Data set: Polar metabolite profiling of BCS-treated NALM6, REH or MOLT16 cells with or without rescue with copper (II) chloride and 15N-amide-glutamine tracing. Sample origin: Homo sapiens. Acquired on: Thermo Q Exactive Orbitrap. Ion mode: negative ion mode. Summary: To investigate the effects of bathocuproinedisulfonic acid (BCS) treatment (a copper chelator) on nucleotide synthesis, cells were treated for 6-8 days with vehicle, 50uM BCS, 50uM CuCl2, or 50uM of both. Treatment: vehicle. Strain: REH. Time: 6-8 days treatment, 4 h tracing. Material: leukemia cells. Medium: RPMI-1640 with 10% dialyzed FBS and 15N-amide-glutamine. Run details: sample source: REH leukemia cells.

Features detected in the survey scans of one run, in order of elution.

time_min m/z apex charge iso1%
18.98 230.937 2.1e6 - -
18.98 484.851 1.3e6 - -
18.98 162.968 8.1e5 - -
18.98 767.415 7.5e5 - -
18.98 228.923 7.3e5 - -
18.98 190.956 7.2e5 - -
18.98 124.003 5.6e5 - -
18.98 296.920 5.4e5 - -
18.98 243.980 3.8e5 - -
18.98 82.973 3.6e5 - -
18.98 440.830 2.7e5 - -
18.98 458.828 2.7e5 - -
18.98 951.188 2.4e5 - -
18.98 440.893 2.2e5 - -
18.98 76.200 1.8e5 - -
18.98 661.776 1.6e5 - -
18.98 102.991 1.6e5 - -
18.98 335.057 1.6e5 - -
19.00 295.039 1.9e5 - -
19.01 270.943 2.4e6 - -
19.01 277.925 9.5e5 - -
19.01 873.379 8.9e5 - -
19.01 482.872 8.7e5 1 14
19.01 171.962 7.9e5 - -
19.01 180.928 7.3e5 - -
19.01 614.802 7.2e5 - -
19.01 979.344 3.9e5 - -
19.01 683.775 3.3e5 3 94
19.01 229.024 3.2e5 - -
19.01 335.398 3.1e5 - -
19.01 931.026 3.1e5 - -
19.01 288.888 3.1e5 - -
19.01 103.414 3.1e5 - -
19.01 673.795 2.8e5 - -
19.01 364.880 1.9e5 - -
19.01 335.061 1.8e5 - -
19.01 412.887 1.8e5 - -
19.01 460.824 1.7e5 - -
19.01 632.767 1.7e5 - -
19.01 449.862 1.6e5 - -
19.03 560.317 7.9e5 - -
19.03 408.884 3.9e5 - -
19.03 310.936 2.0e6 - -
19.03 336.901 1.9e6 - -
19.03 163.965 1.7e6 - -
19.03 897.705 1.6e6 - -
19.03 758.755 1.3e6 - -
19.03 480.854 1.1e6 - -
19.03 228.921 1.1e6 - -
19.03 162.954 9.7e5 - -
19.03 719.765 9.1e5 1 34
19.03 190.945 8.3e5 - -
19.03 732.093 8.2e5 - -
19.03 400.841 7.3e5 - -
19.03 334.876 7.0e5 - -
19.03 256.928 6.6e5 - -
19.03 294.887 5.6e5 - -
19.03 739.761 5.3e5 - -
19.03 392.856 5.0e5 - -
19.03 185.977 4.7e5 - -
19.03 343.897 4.7e5 - -
19.03 866.718 4.4e5 - -
19.03 580.814 4.4e5 - -
19.03 237.933 4.1e5 - -
19.03 813.736 3.2e5 - -
19.03 150.964 2.9e5 - -
19.03 73.978 2.7e5 - -
19.03 356.905 2.7e5 - -
19.03 489.855 2.2e5 - -
19.03 76.200 2.1e5 - -
19.03 294.882 2.1e5 - -
19.03 394.853 1.7e5 - -
19.03 293.920 1.7e5 - -
19.03 228.911 1.6e5 - -
19.03 388.888 1.6e5 - -
19.05 654.789 8.0e5 - -
19.05 400.847 4.5e5 - -
19.05 522.864 3.9e5 - -
19.06 368.384 2.5e6 - -
19.06 844.723 2.3e6 1 16
19.06 652.791 2.1e6 - -
19.06 908.708 2.1e6 - -
19.06 272.922 1.9e6 - -
19.06 376.907 1.7e6 - -
19.06 82.975 1.6e6 - -
19.06 296.908 1.5e6 - -
19.06 802.738 1.2e6 - -
19.06 983.673 9.9e5 - -
19.06 772.246 7.9e5 - -
19.06 286.891 6.8e5 - -
19.06 352.863 6.7e5 - -
19.06 163.996 5.9e5 - -
19.06 898.207 5.2e5 2 57
19.06 402.885 4.3e5 - -
19.06 760.754 4.0e5 - -
19.06 749.762 3.8e5 - -
19.06 984.175 3.6e5 - -
19.06 590.816 3.2e5 - -
19.06 620.813 2.8e5 - -
19.06 116.964 2.5e5 - -
